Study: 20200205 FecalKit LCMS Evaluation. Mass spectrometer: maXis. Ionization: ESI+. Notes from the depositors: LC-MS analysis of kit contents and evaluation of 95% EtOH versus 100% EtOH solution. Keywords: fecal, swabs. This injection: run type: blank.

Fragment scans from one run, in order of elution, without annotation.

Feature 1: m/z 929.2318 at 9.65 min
123.0179:15.0
147.0453:9.3
189.0289:10.0
207.0158:6.0
221.0678:6.0
224.0486:12.3
268.9784:7.1
277.2135:6.4
278.1662:7.4
281.0887:7.4
285.9975:6.3
299.0517:6.0
300.0447:9.9
309.1198:6.4
323.1752:6.0
355.0569:11.9
356.0637:15.0
357.0643:12.3
359.0187:7.7
369.1818:6.1
372.0939:11.9
373.0932:7.7
429.0838:20.9
430.0898:6.6
431.0879:7.1
445.1190:7.3
447.1062:14.7
563.0719:6.0
773.7668:7.0
889.1649:6.1
925.4879:6.6
925.5419:6.7
925.7733:8.1
926.2706:7.1
927.2307:6.7
929.2311:100.0

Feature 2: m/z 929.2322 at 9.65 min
123.0141:4.6
207.0184:5.1
223.0459:8.7
251.0681:4.1
266.9850:6.5
267.1053:5.0
281.0334:7.0
282.0362:9.0
284.9916:3.9
299.0421:3.6
324.9776:4.6
341.0146:10.9
355.0622:23.1
356.0633:10.0
357.0706:7.8
359.0229:3.6
360.0133:4.6
371.0901:15.9
372.0956:16.6
373.0952:9.7
374.0863:4.1
429.0833:5.1
430.0858:7.3
432.0665:4.3
446.1155:3.5
447.1142:8.9
448.1109:4.3
503.3931:3.5
653.1533:3.8
890.2415:3.8
892.2411:3.6
925.7328:3.6
926.2717:6.0
927.2660:4.2
927.4901:4.6
929.2296:100.0

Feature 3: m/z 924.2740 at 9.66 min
147.0417:19.5
149.0215:19.3
207.0146:55.1
208.0136:13.5
221.0737:13.5
223.0466:13.0
224.0479:15.3
250.9517:21.6
266.9827:75.0
267.9828:25.6
281.0350:91.2
282.0352:19.8
283.0341:27.1
285.0004:36.1
291.1093:12.3
297.0697:18.8
299.0365:12.0
300.0457:13.5
341.0103:40.6
342.0149:30.3
355.0625:100.0
356.0617:44.9
358.0565:13.8
359.0217:42.8
371.0915:65.4
373.0919:42.8
415.0403:12.0
429.0787:36.6
430.0856:20.1
431.0837:12.8
432.0750:12.0
445.1099:66.4
503.1036:20.1
873.2783:11.8
890.2537:17.5
924.2854:18.8

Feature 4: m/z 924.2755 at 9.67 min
147.0422:9.7
149.0220:12.6
207.0129:19.1
207.0509:8.1
221.0684:9.9
223.0468:24.0
224.0505:7.6
225.0213:8.7
266.9845:56.8
281.0362:26.2
282.0351:11.1
283.0369:16.5
284.9955:13.5
297.0702:9.1
299.0461:13.4
300.0473:10.5
301.0528:9.1
341.0079:19.1
344.0054:8.4
355.0612:97.7
356.0639:38.8
357.0565:19.2
359.0229:18.2
371.0921:100.0
372.0902:37.5
373.0893:23.0
429.0831:22.5
430.0843:20.9
431.0792:8.5
445.1144:43.8
446.1144:33.2
447.1103:16.9
519.1263:11.9
520.1451:10.0
890.2452:12.0
924.2783:26.8

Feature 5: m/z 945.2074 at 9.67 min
115.9357:15.2
125.0325:17.7
130.9851:13.9
169.0637:18.6
180.0852:14.3
181.0624:13.9
182.0711:16.5
235.1207:16.5
238.9508:13.5
249.0963:15.6
251.1153:14.3
254.1022:20.3
266.1516:20.3
271.1035:16.5
295.1393:16.0
296.1768:17.3
319.2120:17.3
359.0234:17.7
362.8857:16.9
379.0034:20.3
419.2436:17.3
421.3282:14.3
433.0775:16.5
453.1437:13.5
541.1210:19.8
543.2375:14.3
551.2525:13.9
573.1915:15.2
665.0082:14.3
711.5854:16.5
713.0289:15.6
919.9917:16.9
942.7377:14.3
942.8601:37.1
943.6522:14.8
945.2109:100.0

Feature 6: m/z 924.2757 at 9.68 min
147.0390:10.0
207.0143:8.8
209.0138:6.5
221.0689:6.2
223.0458:26.8
225.0265:14.5
232.9507:5.6
239.0738:5.6
248.9644:6.1
266.9854:18.8
278.9650:5.9
281.0378:30.2
283.0356:6.2
285.0004:10.6
286.9915:10.8
298.0663:5.7
299.0489:39.8
341.0098:25.6
342.0116:8.1
342.9977:8.5
355.0628:100.0
356.0625:34.2
357.0565:24.6
359.0165:27.2
371.0937:83.7
372.0957:41.8
373.0939:19.1
429.0817:46.2
430.0820:15.4
445.1129:39.9
446.1184:23.3
447.1095:19.5
651.1481:6.8
889.2422:9.4
890.2460:10.0
924.2784:11.1

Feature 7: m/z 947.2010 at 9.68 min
114.0986:12.6
124.9959:12.3
178.0433:12.6
193.0674:10.1
199.0748:11.0
201.9944:11.0
224.0797:10.1
224.8652:15.1
237.1643:10.7
241.1271:13.8
247.1426:12.0
249.1003:11.0
253.1250:11.3
263.1212:14.5
293.1244:17.6
384.1277:11.6
395.1629:10.1
467.1829:11.3
509.2551:12.9
541.1446:14.5
542.1277:10.1
542.2296:11.6
543.1129:10.7
543.2711:12.9
549.3685:10.7
585.2406:10.4
767.9571:29.6
849.7346:10.7
854.7731:10.7
874.3979:12.0
882.8138:11.0
931.0190:11.3
943.7569:16.7
943.8248:13.5
945.2043:100.0
947.1995:75.8

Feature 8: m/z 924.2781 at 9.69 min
147.0439:20.9
167.0340:14.2
179.0457:10.6
207.0139:11.7
237.1036:10.6
266.9879:46.3
267.9807:13.1
269.1191:10.4
281.0320:41.3
282.0413:16.3
283.0312:10.0
284.9979:13.8
285.9968:11.3
296.0946:10.6
297.0718:12.3
299.0475:10.2
341.0087:21.5
342.0172:17.3
353.1395:11.7
355.0607:100.0
356.0565:40.7
357.0563:17.1
359.0199:43.4
371.0962:76.0
372.0935:35.9
387.1811:10.4
429.0837:40.3
429.2849:12.5
445.1176:23.6
446.1172:11.3
651.1615:17.5
903.7975:11.5
919.7230:14.2
920.4973:11.7
920.7645:12.5
924.2719:26.3

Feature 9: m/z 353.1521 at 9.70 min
96.0218:8.8
121.0384:9.8
122.0814:11.1
124.0245:10.6
124.0587:10.1
125.0041:13.3
129.0296:11.9
135.0507:11.4
138.0422:11.9
154.0984:11.7
159.0223:15.1
171.0791:9.6
179.0901:9.3
181.0631:42.4
193.0636:10.3
195.0790:14.6
211.0761:15.1
238.0944:20.7
241.1211:9.6
263.1106:19.1
265.1228:15.4
279.1103:9.0
279.1401:15.4
282.0247:10.3
285.0612:10.6
285.1324:10.3
292.1423:14.1
293.0785:9.3
293.1271:23.1
293.1766:9.3
295.1370:25.7
300.1058:11.4
351.1338:20.4
351.1679:100.0
351.2030:30.2
353.1525:92.3

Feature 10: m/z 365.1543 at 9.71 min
83.0529:35.9
113.0317:22.4
119.0605:25.3
121.0392:23.5
124.0202:19.4
131.0435:23.5
136.0910:27.6
179.0495:28.8
182.0191:22.9
195.0832:26.5
209.0613:62.9
221.0637:28.8
223.0803:22.9
235.0824:20.0
237.0966:32.4
251.0824:20.0
251.1076:19.4
262.1066:20.6
265.1202:20.6
275.1425:23.5
277.1232:32.4
278.3419:29.4
289.1172:21.2
291.1417:21.8
294.1672:22.9
305.1331:27.1
305.1609:37.6
307.2134:20.6
308.1412:21.2
308.2363:20.0
309.1222:43.5
347.1727:41.8
363.0975:20.6
363.1605:100.0
363.2043:79.4
363.2544:47.6

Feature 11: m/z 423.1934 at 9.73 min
111.0575:15.1
121.0357:10.1
122.0428:12.3
123.0128:17.3
125.0657:12.3
181.0619:15.3
184.9676:11.8
185.0543:10.7
191.0498:17.8
193.0624:16.2
223.0771:10.1
237.1016:15.1
251.0571:15.1
253.0914:28.0
261.0928:10.7
265.0943:11.2
293.1237:15.1
295.1310:15.6
299.1072:13.4
307.1366:21.1
329.0810:10.7
337.1664:11.0
347.2409:11.2
349.1490:11.0
353.1537:11.5
361.0773:12.1
361.3055:10.4
365.1368:11.8
365.1874:24.7
365.2196:19.2
377.2252:16.2
403.1983:11.5
421.1715:26.9
421.2144:69.9
421.2849:28.0
423.1926:100.0

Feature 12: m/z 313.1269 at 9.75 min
86.0676:23.2
95.0188:18.8
97.0749:14.9
101.0252:14.9
109.0738:17.7
113.0823:21.0
121.0778:23.2
123.0184:69.1
124.0571:20.4
137.0320:35.4
139.0141:14.9
179.0463:12.2
179.0841:12.2
181.0622:47.0
182.0562:20.4
183.0401:9.4
196.0857:18.2
197.0596:18.2
202.1992:25.4
231.1970:22.1
237.0942:69.6
238.1086:19.3
239.0731:16.0
253.1103:27.1
256.2501:16.0
271.1498:11.6
280.1740:22.1
282.1169:25.4
293.2120:18.8
295.2099:13.8
296.1407:13.8
311.0674:14.9
311.1372:100.0
311.2975:17.1

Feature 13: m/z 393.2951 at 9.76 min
90.9467:4.2
123.0155:18.0
137.0327:5.2
177.0662:4.3
179.0472:7.9
179.0852:5.0
181.0654:4.8
191.0506:5.4
221.1032:8.3
237.0948:10.1
241.1105:6.5
251.1126:4.5
263.1158:5.2
263.1461:4.0
275.1462:4.1
279.1059:4.0
279.1469:8.5
281.1579:6.3
303.2151:4.1
305.1221:4.5
305.1653:4.0
319.1811:6.0
323.1371:4.1
331.1717:7.4
333.1164:5.3
333.1497:4.3
333.1928:8.0
333.2290:5.3
335.1344:4.8
335.1738:6.7
335.2068:5.4
391.2000:43.5
391.2316:32.8
391.2717:15.7
391.3099:11.2
393.2898:100.0

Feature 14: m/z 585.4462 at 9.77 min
95.9178:8.1
114.0355:5.0
123.0154:13.5
157.0784:5.4
178.1135:6.7
191.0515:4.5
192.0487:4.6
195.1200:5.0
197.0648:7.1
219.0534:4.7
219.0839:4.5
223.0794:4.7
229.1444:5.5
249.1412:4.7
263.1488:4.6
276.1967:5.1
286.9241:5.6
295.0986:5.1
301.1342:6.6
313.1429:5.0
322.1549:4.9
330.1895:5.0
331.1309:4.7
340.1240:4.6
351.0754:5.0
373.1927:5.4
379.0336:6.1
407.1206:7.4
416.2114:6.2
541.4711:5.1
582.2889:9.9
582.5200:5.0
583.2673:26.0
583.3895:10.2
583.4341:5.9
585.4490:100.0

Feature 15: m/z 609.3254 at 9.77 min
84.9968:14.7
85.0608:13.3
123.0162:29.8
140.0461:14.0
165.0321:15.1
169.0258:16.5
181.0630:13.7
207.0895:13.3
207.1203:13.7
211.0754:14.0
221.0613:13.0
235.1179:21.1
238.1029:20.4
249.1298:21.8
279.1071:20.4
295.1057:24.2
307.1446:23.9
315.1794:15.1
319.1729:13.7
327.1831:14.7
333.1530:16.1
377.2468:13.3
393.2969:13.3
400.0553:14.0
421.2237:13.7
425.1833:13.7
434.1879:13.7
541.2970:17.6
542.2333:15.4
548.3282:15.1
606.3488:14.0
606.4455:20.0
607.2678:25.3
607.3268:100.0
607.5258:21.1
607.6522:19.3

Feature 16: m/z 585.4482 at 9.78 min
99.0127:4.4
124.0200:3.7
137.0342:7.3
166.0333:3.8
177.0657:4.0
179.0847:3.6
197.0599:3.9
209.0617:6.2
221.0755:3.7
229.0984:3.6
243.9215:4.8
251.1705:3.6
253.0930:5.9
253.1301:6.0
263.1537:4.2
265.1048:4.9
267.1075:6.4
279.1018:4.8
281.1249:4.1
311.1359:5.3
311.2915:4.8
323.1310:6.9
327.1322:6.1
329.1481:8.4
337.1931:3.6
355.1875:5.9
359.2391:5.4
383.1900:4.5
528.3397:4.1
529.3803:4.1
530.3810:4.1
582.2951:5.2
583.2459:5.3
583.2947:10.8
583.3425:7.9
585.4504:100.0

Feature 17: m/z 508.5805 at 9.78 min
79.9917:1.6
85.0711:1.9
123.0175:3.9
127.0153:2.1
191.0511:1.7
191.0896:1.6
197.0521:1.5
210.1077:2.1
211.0846:1.5
224.0715:2.0
225.0542:1.7
236.1203:1.7
237.1348:1.8
241.1990:1.5
246.9170:1.7
251.1075:1.7
256.2808:2.9
259.1822:1.6
282.3052:4.2
289.1207:1.7
321.2245:1.6
338.2114:1.7
339.0913:1.7
349.1909:1.5
350.1495:1.7
366.1762:2.0
369.1781:2.1
435.2563:1.6
439.1115:1.8
448.2332:2.6
449.2889:3.5
493.2408:3.2
502.6801:2.9
505.4185:1.6
506.5537:3.1
508.5760:100.0

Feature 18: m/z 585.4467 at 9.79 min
123.0127:2.9
124.0269:3.1
124.0632:11.2
124.9953:4.8
167.0465:3.8
179.0855:6.6
185.1131:3.3
193.0675:3.1
199.0445:4.0
207.0795:3.4
209.0602:3.5
213.0331:2.8
218.1037:2.9
223.0756:3.1
235.1130:4.1
253.0950:3.1
291.1739:2.9
315.0688:2.9
323.1067:3.3
327.1295:2.8
329.1495:4.4
351.1318:3.0
371.2067:2.9
379.1641:4.5
396.2035:3.8
433.3229:3.5
440.2211:2.9
452.2404:3.7
546.5571:3.6
548.9567:2.9
582.3097:9.5
582.5599:4.3
582.8478:3.9
583.2598:8.6
583.3089:20.3
585.4493:100.0

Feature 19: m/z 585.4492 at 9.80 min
99.0125:8.5
124.0667:9.9
137.0354:9.9
141.0660:10.6
174.1102:8.7
179.0426:8.7
180.0900:9.7
197.0669:13.3
207.0784:9.4
237.0923:12.6
253.0871:21.0
263.1589:10.9
267.1045:9.9
279.1517:8.7
297.1155:9.4
309.8533:8.9
313.1200:10.9
317.1586:9.4
329.1466:13.3
337.1548:13.5
347.2845:8.7
409.2146:13.3
427.3398:9.9
431.1902:8.9
441.1742:8.9
457.2149:10.9
526.1761:8.9
544.9551:9.9
556.0422:9.2
556.8757:8.5
582.2969:9.2
582.7916:10.6
583.2718:45.2
583.3127:35.3
583.4724:11.8
585.4503:100.0

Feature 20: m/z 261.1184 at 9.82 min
90.9460:2.9
123.0534:2.5
145.0000:2.7
181.0380:2.6
181.1047:3.7
189.0789:3.4
205.0647:2.0
220.9601:2.0
243.1093:4.7
259.0716:1.9
259.1142:4.5
261.1161:100.0

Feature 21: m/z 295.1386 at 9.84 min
80.1139:2.1
90.9478:8.6
123.0148:12.2
124.0219:3.4
154.0367:2.7
158.9413:13.5
170.0403:2.9
177.0635:4.8
179.0449:3.5
179.0850:4.2
181.0499:2.3
181.0639:2.9
186.1992:2.0
187.0122:3.8
195.0794:7.8
199.1444:2.4
200.1267:2.7
205.0685:2.8
221.0968:6.9
226.9328:5.7
227.0695:2.1
235.0794:4.8
235.1147:7.0
236.0697:2.8
237.0506:2.3
237.0945:18.3
238.1066:4.8
248.1201:3.9
250.0971:2.4
254.2719:5.4
256.2853:3.3
265.0935:2.3
277.1294:2.4
293.1224:16.6
293.1632:9.3
295.1389:100.0

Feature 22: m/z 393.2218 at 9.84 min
85.0704:31.9
113.9690:24.8
123.0183:29.1
133.0785:29.8
155.0799:27.7
163.0549:49.6
185.0348:24.8
193.0468:32.6
207.0395:24.8
211.0721:24.8
221.1045:25.5
223.0825:27.7
227.1168:27.7
251.1081:24.1
251.1550:30.5
253.0582:25.5
277.1233:53.9
284.3239:24.1
293.1310:24.1
293.2094:41.9
307.1092:24.1
309.1069:24.1
319.1795:32.6
323.1316:48.2
332.1788:24.8
333.1746:35.5
335.1741:47.5
349.1801:27.7
349.2224:24.1
367.7692:36.2
368.2620:24.1
375.3013:34.8
377.1138:35.5
391.2022:63.1
391.2431:90.1
391.2735:100.0

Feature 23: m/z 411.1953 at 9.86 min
79.9913:7.1
80.9167:7.3
82.9158:8.2
83.0280:7.3
123.0155:28.2
123.0507:8.0
124.0613:7.6
158.0619:8.6
177.0209:7.3
192.0515:13.3
199.0150:7.3
206.0793:7.8
207.0832:8.4
211.0775:7.3
218.0978:7.1
219.1151:7.3
221.0957:14.3
223.0844:7.1
235.1217:9.6
237.0948:16.3
250.9743:7.6
251.1071:9.6
267.1057:7.3
275.1014:8.8
291.1394:15.3
291.1857:7.6
327.1600:7.1
331.2356:8.4
347.2115:10.0
349.1833:10.6
350.1803:8.6
367.2582:16.3
368.2637:7.3
409.1748:32.3
409.2118:100.0
411.1923:49.6

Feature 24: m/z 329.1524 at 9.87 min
81.0060:44.8
86.0656:35.3
95.0579:34.5
97.0333:31.9
109.0746:38.8
123.0159:32.8
124.0590:24.1
127.0755:59.5
133.0612:30.2
134.9741:26.7
137.0341:25.9
137.0716:37.1
150.0085:40.5
163.0568:26.7
163.9693:27.6
165.0030:38.8
181.0647:34.5
183.0455:72.4
197.0591:98.3
198.0621:43.1
203.0889:35.3
207.0885:32.8
209.0623:28.4
215.0610:42.2
218.9023:36.2
231.2027:39.6
240.0601:25.0
255.1021:68.9
268.1103:36.2
283.1426:24.1
285.0873:29.3
288.1486:36.2
327.1327:90.5
327.1717:100.0
327.2512:30.2
327.3333:47.4

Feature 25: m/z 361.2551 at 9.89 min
90.9457:54.0
97.0324:17.6
123.0152:26.2
153.0184:17.6
158.9435:22.5
172.0106:19.8
172.9909:18.2
182.0663:21.4
185.0894:17.6
186.0062:15.0
191.0061:15.5
193.0693:23.5
197.0587:21.4
199.1159:16.6
209.1014:15.0
213.0987:19.3
224.2408:21.4
226.0967:15.5
226.9305:27.3
227.0758:15.5
263.1140:17.1
267.1808:18.7
271.0967:18.2
291.1462:16.6
294.9318:20.9
295.1052:16.6
296.1027:27.3
301.0950:15.0
303.2943:22.5
305.1232:28.9
312.9828:15.5
318.9835:26.7
345.2081:28.3
359.1307:19.8
359.1668:48.1
361.2579:100.0

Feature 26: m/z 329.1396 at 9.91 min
90.9447:21.9
99.0487:13.9
110.0739:15.4
122.0462:21.9
137.0348:19.9
138.0424:16.4
179.0443:16.4
181.0621:24.9
183.0415:100.0
184.0429:15.9
186.9698:13.9
193.0082:25.9
197.0577:35.3
198.0565:24.4
203.0133:14.4
215.0860:19.9
216.0714:13.4
223.0682:14.4
232.9449:13.4
251.0109:13.9
252.0754:14.9
253.0395:17.9
253.1310:15.9
255.0662:13.4
255.1027:45.3
267.1113:15.9
268.1100:15.9
269.1179:16.4
285.0440:16.4
290.9461:19.9
297.1221:13.4
307.0979:18.9
327.1271:39.3
327.1734:84.0
327.2083:15.9
327.3347:17.4

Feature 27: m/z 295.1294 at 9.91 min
95.0180:24.2
123.0166:63.3
140.0072:20.5
154.0296:14.4
157.0724:19.5
158.9424:55.8
160.9976:14.9
177.0712:61.0
179.0462:40.0
179.0833:15.8
180.0643:14.0
181.0671:34.0
195.0799:40.5
197.0584:17.2
205.0619:14.0
205.1362:14.0
207.0210:19.5
211.0397:14.4
219.0811:19.5
221.1068:14.0
222.1018:21.9
226.8564:16.3
226.9301:39.1
233.1031:25.6
234.1031:14.9
235.0883:31.6
235.1128:52.6
237.0557:15.8
237.0941:100.0
254.0915:15.4
281.0365:19.5
284.0302:14.4
293.0856:19.1
293.1204:34.0
293.1647:78.2
293.2470:15.4

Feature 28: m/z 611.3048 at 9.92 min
132.9656:2.3
137.0359:2.8
235.1156:2.2
297.1190:2.2
323.1493:2.3
353.1416:2.1
608.3196:3.4
609.3389:100.0

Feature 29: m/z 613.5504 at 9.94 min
123.0153:5.9
140.0556:6.2
185.0141:6.7
191.0447:6.4
194.1512:5.6
195.0437:5.8
207.1147:6.4
212.1035:7.0
222.0996:9.4
239.1132:5.9
251.1080:5.6
255.1180:8.8
257.1184:6.4
265.1293:13.1
279.1070:6.1
287.1110:5.8
311.9934:7.5
323.1569:11.9
327.1605:5.8
329.1354:7.2
339.1741:8.5
379.1512:5.9
423.2321:6.2
485.3578:7.8
543.2617:6.8
548.4645:5.6
551.2856:6.8
575.4420:5.9
593.5627:6.1
597.6260:7.2
610.1836:6.4
610.3415:100.0
611.3391:33.2
611.5214:7.2
611.5883:7.3
613.5511:73.2

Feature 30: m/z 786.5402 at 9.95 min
121.0757:10.0
122.0719:68.3
123.0165:8.8
123.0733:13.1
124.0619:100.0
140.9598:10.7
158.9422:12.1
178.9822:26.9
194.0376:9.5
195.0804:9.3
224.0789:9.0
239.1068:8.8
252.9385:9.3
260.0519:9.3
309.1595:9.5
327.0665:10.5
340.2244:9.0
393.2041:12.9
427.2140:14.3
439.1996:20.7
444.1191:11.7
453.2027:18.1
481.2330:14.1
495.2616:12.9
551.3205:10.7
607.3804:13.3
630.5912:9.3
663.4601:35.5
664.4572:21.9
725.6516:18.6
771.5183:9.3
782.6070:13.3
783.4980:10.7
783.6431:23.1
784.6559:31.4
784.6967:13.1

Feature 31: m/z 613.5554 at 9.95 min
111.0550:8.6
137.0301:7.4
144.9592:6.6
155.0421:6.5
166.0332:6.1
181.0621:7.0
195.0814:6.5
197.1390:7.5
207.0838:8.8
215.0089:7.5
218.1080:7.2
223.0897:12.2
233.0984:7.9
249.1646:6.3
256.1389:8.3
264.1156:6.5
268.1094:6.6
273.0114:6.3
291.1403:6.3
305.1985:6.1
306.1248:6.3
325.1461:7.5
331.2466:6.1
351.2015:6.8
363.1971:7.4
364.2967:7.9
384.1881:6.1
393.1862:11.1
447.0256:6.8
529.4354:8.4
532.9630:6.3
559.1300:6.3
610.3480:100.0
611.3377:43.5
611.4371:10.1
613.5477:63.6

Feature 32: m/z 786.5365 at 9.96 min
122.0710:65.0
124.0609:100.0
125.0628:8.9
153.0268:4.6
178.9790:6.4
194.9772:6.9
233.0248:5.7
249.0961:6.3
295.1226:8.0
325.1511:10.8
337.1628:9.0
341.1483:6.8
341.2075:5.1
383.1405:5.5
387.1940:4.6
414.2146:5.7
439.2023:18.3
441.2116:7.1
443.1900:5.4
457.2435:5.0
495.2668:11.2
496.2525:4.6
511.2946:4.9
607.3901:17.6
608.3979:10.2
663.4578:41.5
664.4649:13.3
665.4693:5.5
782.5421:4.6
782.7386:9.4
783.5083:6.0
783.6590:7.1
783.7471:8.7
784.1953:9.5
784.6926:5.6
784.7457:5.1

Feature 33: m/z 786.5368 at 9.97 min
122.0708:81.7
123.0712:6.6
124.0608:100.0
125.0651:4.1
194.9748:4.4
227.0689:3.1
237.0915:3.2
307.0923:3.0
339.2164:3.6
341.1293:3.4
359.8965:3.1
383.1387:7.4
429.2272:4.7
439.1919:12.5
440.2012:3.3
495.2667:7.1
496.2656:4.7
509.3826:3.8
551.3297:10.2
552.3320:6.6
587.4836:3.8
607.3972:10.7
608.3871:3.2
635.3333:3.0
663.4583:46.4
664.4559:21.7
665.4554:3.7
782.6477:4.6
782.7505:5.3
783.4155:5.6
783.6732:7.3
784.1795:4.2
784.4006:4.4
784.5524:3.1
784.7289:3.2
786.5272:3.4

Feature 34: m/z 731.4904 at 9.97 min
80.9158:16.6
90.9470:15.1
179.0862:8.4
191.0121:10.6
193.0656:11.1
197.0596:9.8
205.0698:9.8
248.1446:7.8
269.1224:11.5
273.0900:7.5
279.1089:8.0
284.3196:7.5
284.9391:8.2
329.1497:15.7
333.2739:8.0
361.1481:9.8
385.1726:10.6
389.0726:9.3
401.2180:7.8
425.1565:8.9
431.1904:14.4
497.9238:9.3
503.2238:9.1
616.0330:7.8
665.5567:12.6
671.5870:9.8
686.4409:57.2
687.4435:100.0
688.4513:25.0
728.3911:15.7
728.5097:11.1
728.6138:7.8
729.3916:19.5
729.5639:10.4
729.6384:23.1
731.4850:17.3

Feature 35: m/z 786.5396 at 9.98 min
122.0705:75.7
123.0723:7.8
124.0608:100.0
125.0598:2.5
126.0333:2.5
225.0559:2.8
251.0350:4.5
327.0669:5.8
328.0684:4.1
340.1730:3.0
370.1975:2.8
383.1321:4.3
385.1356:3.1
387.2100:2.7
403.1751:2.8
427.2177:4.0
439.1989:9.7
440.2025:3.9
465.2363:3.2
495.2627:17.5
513.1522:3.0
534.3914:2.7
551.3289:10.2
552.3357:3.5
607.3939:11.6
608.3889:4.0
663.4525:37.4
664.4615:21.9
665.4688:5.2
782.7491:10.0
783.6778:2.6
783.7614:4.2
784.1931:2.7
784.4143:3.2
784.6429:4.4
786.5445:4.3

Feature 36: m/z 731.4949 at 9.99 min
123.0257:5.2
128.0324:5.5
138.0407:6.7
154.0588:5.6
170.9978:7.4
183.0482:6.3
183.1136:5.5
191.0818:7.0
251.0702:5.2
255.1036:7.9
269.1231:5.6
303.1480:5.6
331.2178:5.6
356.1674:5.2
357.1396:6.0
359.0169:5.8
367.1718:6.6
383.1461:5.2
394.2523:6.2
401.2652:6.0
403.0932:5.8
551.3240:8.8
563.3754:5.5
610.0875:5.4
613.3141:5.2
665.2963:5.2
665.5756:11.0
666.4528:5.2
666.5848:5.5
680.2686:5.2
686.4395:42.3
687.4448:100.0
688.4510:16.2
728.5615:7.8
729.3636:7.1
729.6189:8.0

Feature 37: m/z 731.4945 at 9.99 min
123.0127:6.2
130.0780:4.5
137.0319:3.8
173.0502:4.7
223.1359:3.5
239.1149:5.3
290.1259:3.9
319.1586:3.5
321.1582:4.7
327.0633:3.6
335.1612:3.7
367.2023:4.4
383.1306:5.1
441.2429:3.6
449.2483:6.7
471.2208:3.8
495.2574:3.7
533.1390:3.6
543.4618:3.9
608.9637:4.2
617.3157:4.0
656.5960:3.9
663.4513:7.6
664.4461:4.5
665.5870:7.6
667.5767:4.3
686.4408:87.4
687.4421:100.0
688.4426:22.9
688.9547:4.6
689.4524:5.1
728.6242:6.0
729.3492:7.8
729.4462:5.6
729.6467:7.3
729.6853:5.1

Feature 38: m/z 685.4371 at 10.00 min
407.2919:0.5
685.4377:100.0

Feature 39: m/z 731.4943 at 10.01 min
90.9441:4.1
153.0312:7.9
169.0623:2.8
181.0597:3.7
197.0679:3.1
210.9730:3.0
221.0551:2.9
240.1127:2.8
254.0987:3.4
311.1332:3.0
327.1663:2.8
343.1443:3.1
355.1525:3.6
357.1578:3.3
382.1452:2.9
383.1393:3.8
401.0973:3.1
407.1962:3.3
409.2301:2.9
439.2064:5.9
447.2037:3.3
449.2404:4.4
449.4150:2.8
457.3686:3.2
663.4669:3.9
665.5694:7.5
686.4407:86.5
687.4393:100.0
688.4483:38.4
689.1841:3.1
689.4534:5.2
704.4558:3.3
728.6971:3.9
729.4379:4.5
729.6227:3.8
731.4932:16.1

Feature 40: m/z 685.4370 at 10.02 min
685.4375:100.0
